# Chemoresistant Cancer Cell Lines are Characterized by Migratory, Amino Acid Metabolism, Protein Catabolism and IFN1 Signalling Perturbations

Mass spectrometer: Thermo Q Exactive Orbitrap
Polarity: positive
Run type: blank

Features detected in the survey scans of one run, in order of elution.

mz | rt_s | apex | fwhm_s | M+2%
107.6420 | 947 | 9.7e5 | 119 | -
340.8630 | 947 | 8.2e5 | 129 | -
1042.7692 | 947 | 6.6e5 | 5 | -
93.6447 | 947 | 5.3e5 | 34 | -
980.2684 | 948 | 1.2e6 | 52 | -
633.3488 | 948 | 9.2e5 | 34 | -
402.9099 | 948 | 7.1e5 | 10 | -
254.9328 | 948 | 6.0e5 | 18 | -
426.2146 | 948 | 4.6e5 | 6 | -
875.7750 | 949 | 1.3e6 | 43 | -
1095.7490 | 949 | 1.2e6 | 14 | -
213.9396 | 949 | 6.9e5 | 34 | -
548.8214 | 949 | 6.7e5 | 24 | -
959.7570 | 950 | 1.3e6 | 42 | -
970.7740 | 950 | 1.2e6 | 76 | -
791.7940 | 950 | 1.2e6 | 32 | -
916.7964 | 950 | 1.0e6 | 45 | -
360.9229 | 950 | 9.8e5 | 64 | -
144.9374 | 950 | 8.2e5 | 37 | -
402.8541 | 950 | 7.1e5 | 5 | -
95.8672 | 950 | 6.1e5 | 5 | -
1221.2239 | 951 | 1.3e6 | 38 | -
253.9320 | 951 | 8.0e5 | 26 | -
411.7801 | 951 | 5.5e5 | 5 | -
1148.2342 | 951 | 1.3e6 | 49 | -
675.8416 | 951 | 9.0e5 | 27 | -
740.8176 | 952 | 7.5e5 | 15 | -
448.8514 | 952 | 7.1e5 | 14 | -
381.8790 | 953 | 1.3e6 | 77 | -
980.7673 | 953 | 8.6e5 | 11 | -
1168.2398 | 953 | 5.7e5 | 5 | -
236.9217 | 954 | 1.3e6 | 58 | -
612.8332 | 954 | 1.2e6 | 11 | -
103.9589 | 954 | 6.2e5 | 38 | -
1169.7124 | 955 | 1.2e6 | 14 | -
404.8868 | 955 | 1.1e6 | 66 | -
275.9397 | 955 | 1.0e6 | 94 | -
168.9313 | 955 | 8.7e5 | 38 | -
1075.7426 | 955 | 8.6e5 | 42 | -
105.9876 | 955 | 8.4e5 | 58 | -
